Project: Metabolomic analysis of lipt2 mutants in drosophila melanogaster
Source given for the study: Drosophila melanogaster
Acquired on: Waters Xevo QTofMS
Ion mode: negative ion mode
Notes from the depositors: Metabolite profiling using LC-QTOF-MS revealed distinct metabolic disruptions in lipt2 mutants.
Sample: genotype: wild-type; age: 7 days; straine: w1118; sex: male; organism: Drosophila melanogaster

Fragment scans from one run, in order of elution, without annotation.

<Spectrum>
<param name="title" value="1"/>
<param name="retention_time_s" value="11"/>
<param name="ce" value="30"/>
<moz>59.01 156.99 141.01 217.00 127.00 116.93 108.90 172.83 173.01 116.98</moz>
<h>100 62 43 38 29 24 24 24 24 23</h>
</Spectrum>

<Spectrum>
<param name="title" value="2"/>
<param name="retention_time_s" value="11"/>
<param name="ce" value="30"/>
<moz>59.01 217.01 141.01 156.99 118.93 174.99 92.93 110.90 116.93 192.95</moz>
<h>100 77 50 48 33 33 28 28 28 22</h>
</Spectrum>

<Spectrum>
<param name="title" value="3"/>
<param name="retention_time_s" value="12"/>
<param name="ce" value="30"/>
<moz>59.02 156.99 217.00 141.01 118.92 116.92 126.99 92.93 112.99 116.97</moz>
<h>100 71 65 53 41 29 29 24 24 24</h>
</Spectrum>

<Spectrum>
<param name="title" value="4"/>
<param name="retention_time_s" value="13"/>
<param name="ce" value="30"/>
<moz>59.02 156.99 217.00 141.02 116.93 92.93 110.90 116.97 132.95 112.99</moz>
<h>100 65 55 49 47 24 24 24 24 18</h>
</Spectrum>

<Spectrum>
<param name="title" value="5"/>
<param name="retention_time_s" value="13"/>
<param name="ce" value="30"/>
<moz>59.01 217.00 141.01 118.92 102.96 127.00 132.95 92.94 142.92 168.83</moz>
<h>100 61 44 33 28 28 28 22 22 22</h>
</Spectrum>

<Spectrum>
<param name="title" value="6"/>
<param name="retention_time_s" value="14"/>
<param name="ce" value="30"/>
<moz>59.02 156.99 127.00 132.95 92.93 141.02 216.99 99.93 116.92 104.95</moz>
<h>100 52 28 25 24 20 20 16 16 12</h>
</Spectrum>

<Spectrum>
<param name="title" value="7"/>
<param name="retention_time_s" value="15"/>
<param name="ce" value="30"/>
<moz>217.00 59.01 108.91 141.01 116.98 156.99 110.89 118.92 116.93 142.96</moz>
<h>100 70 35 35 30 30 25 23 20 20</h>
</Spectrum>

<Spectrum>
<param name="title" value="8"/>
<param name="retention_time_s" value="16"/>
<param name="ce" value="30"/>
<moz>59.01 92.93 141.01 116.93 99.93 108.90 132.94 156.98 217.01 127.00</moz>
<h>100 29 25 23 17 17 17 13 13 10</h>
</Spectrum>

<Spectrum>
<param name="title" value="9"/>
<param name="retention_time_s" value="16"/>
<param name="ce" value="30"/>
<moz>59.01 116.93 118.93 217.01 92.93 141.01 156.99 110.90 127.00 192.95</moz>
<h>100 37 37 32 26 26 26 16 16 16</h>
</Spectrum>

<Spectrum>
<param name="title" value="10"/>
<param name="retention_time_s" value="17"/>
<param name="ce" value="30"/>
<moz>59.01 217.00 141.02 156.99 110.90 116.93 172.82 108.90 118.93 126.99</moz>
<h>100 87 65 51 44 36 29 22 22 22</h>
</Spectrum>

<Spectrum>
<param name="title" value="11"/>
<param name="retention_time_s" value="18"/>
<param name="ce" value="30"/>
<moz>59.02 156.99 116.93 141.01 173.01 217.01 116.96 108.90 132.95 118.97</moz>
<h>100 47 42 41 35 29 29 24 24 18</h>
</Spectrum>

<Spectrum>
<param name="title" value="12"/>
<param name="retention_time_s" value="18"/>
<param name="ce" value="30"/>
<moz>59.01 141.02 217.01 156.99 116.93 132.94 110.91 173.01 202.99 94.93</moz>
<h>100 67 39 33 28 28 22 22 22 17</h>
</Spectrum>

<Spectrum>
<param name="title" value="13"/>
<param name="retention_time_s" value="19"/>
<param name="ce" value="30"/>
<moz>59.01 116.93 156.99 217.01 141.02 118.93 59.03 104.96 110.89 116.97</moz>
<h>100 87 70 70 52 50 39 35 35 35</h>
</Spectrum>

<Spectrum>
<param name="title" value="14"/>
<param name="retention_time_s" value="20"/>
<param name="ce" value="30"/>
<moz>59.01 217.01 116.97 141.02 156.99 116.92 118.91 132.94 174.99 86.07</moz>
<h>100 56 50 38 38 31 25 25 25 19</h>
</Spectrum>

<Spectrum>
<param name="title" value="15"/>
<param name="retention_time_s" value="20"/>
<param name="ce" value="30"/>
<moz>59.01 116.92 141.02 156.99 116.98 118.92 173.03 192.97 112.99 132.95</moz>
<h>100 50 50 38 25 25 25 25 19 19</h>
</Spectrum>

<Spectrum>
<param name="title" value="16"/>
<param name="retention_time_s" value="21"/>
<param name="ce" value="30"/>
<moz>59.02 116.93 132.94 141.01 216.99 108.90 156.99 116.97 92.93 118.97</moz>
<h>100 75 44 44 44 38 38 34 25 25</h>
</Spectrum>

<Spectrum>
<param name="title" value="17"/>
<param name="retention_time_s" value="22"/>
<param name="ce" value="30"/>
<moz>59.02 217.01 116.93 116.97 141.02 92.93 142.98 156.99 170.83 173.03</moz>
<h>100 63 44 28 25 22 22 22 22 22</h>
</Spectrum>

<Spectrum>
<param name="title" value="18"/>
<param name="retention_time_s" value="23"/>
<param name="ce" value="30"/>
<moz>59.01 156.98 116.92 141.02 110.90 118.93 202.99 217.01 132.95 92.93</moz>
<h>100 60 56 32 28 28 26 23 22 17</h>
</Spectrum>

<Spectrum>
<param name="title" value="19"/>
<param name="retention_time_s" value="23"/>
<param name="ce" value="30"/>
<moz>59.02 217.01 108.90 110.90 156.99 127.00 132.95 141.01 192.97 94.93</moz>
<h>100 31 27 27 25 19 19 19 18 15</h>
</Spectrum>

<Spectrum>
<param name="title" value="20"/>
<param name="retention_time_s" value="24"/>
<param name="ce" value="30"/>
<moz>59.02 217.00 141.02 156.99 110.90 174.99 89.03 116.93 116.97 127.01</moz>
<h>100 44 39 37 33 22 17 17 17 17</h>
</Spectrum>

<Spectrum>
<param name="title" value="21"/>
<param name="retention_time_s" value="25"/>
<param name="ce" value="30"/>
<moz>59.02 217.01 110.91 118.92 141.02 156.98 116.93 116.97 92.92 108.90</moz>
<h>100 50 39 39 39 39 33 33 22 22</h>
</Spectrum>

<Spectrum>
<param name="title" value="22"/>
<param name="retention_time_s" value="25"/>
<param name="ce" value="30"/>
<moz>59.02 141.01 217.00 116.93 116.97 92.93 108.91 110.90 94.93 127.00</moz>
<h>100 100 77 46 46 38 31 24 23 23</h>
</Spectrum>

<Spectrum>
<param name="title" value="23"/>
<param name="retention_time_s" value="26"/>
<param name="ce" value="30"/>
<moz>59.01 141.02 156.99 217.01 92.92 118.93 116.92 110.90 156.96 94.93</moz>
<h>100 77 60 54 46 44 42 31 24 23</h>
</Spectrum>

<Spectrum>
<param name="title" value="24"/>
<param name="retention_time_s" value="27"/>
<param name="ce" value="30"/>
<moz>59.01 141.02 217.01 116.93 127.00 118.92 156.99 92.93 99.93 108.90</moz>
<h>100 72 54 54 33 27 27 22 22 22</h>
</Spectrum>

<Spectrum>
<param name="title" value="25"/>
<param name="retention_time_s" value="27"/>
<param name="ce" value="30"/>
<moz>59.01 217.00 141.01 156.98 108.90 127.00 72.95 110.89 142.98 102.96</moz>
<h>100 79 64 49 36 36 29 29 29 21</h>
</Spectrum>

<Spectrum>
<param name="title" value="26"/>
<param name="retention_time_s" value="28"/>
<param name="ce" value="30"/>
<moz>59.01 217.01 116.93 104.95 108.90 110.90 118.92 132.95 141.01 156.98</moz>
<h>100 40 28 20 20 20 20 20 20 20</h>
</Spectrum>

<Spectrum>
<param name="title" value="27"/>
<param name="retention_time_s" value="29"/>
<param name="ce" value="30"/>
<moz>59.01 217.01 116.93 110.90 156.99 92.92 94.93 172.83 202.98 118.92</moz>
<h>100 88 52 46 45 34 27 27 27 20</h>
</Spectrum>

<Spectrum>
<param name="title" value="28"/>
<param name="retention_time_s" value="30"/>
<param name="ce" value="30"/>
<moz>59.02 141.02 127.00 116.92 118.92 102.96 173.01 70.95 132.94 142.96</moz>
<h>100 65 35 29 27 24 24 18 18 18</h>
</Spectrum>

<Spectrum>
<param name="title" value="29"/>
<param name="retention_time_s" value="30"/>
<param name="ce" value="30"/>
<moz>59.01 217.00 99.93 141.01 116.94 108.90 110.90 118.92 157.00 170.83</moz>
<h>100 53 26 26 26 21 21 21 21 21</h>
</Spectrum>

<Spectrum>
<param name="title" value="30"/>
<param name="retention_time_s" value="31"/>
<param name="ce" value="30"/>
<moz>59.01 156.99 141.02 217.01 108.90 102.96 116.93 118.92 162.84 116.97</moz>
<h>100 76 60 53 40 33 27 27 27 23</h>
</Spectrum>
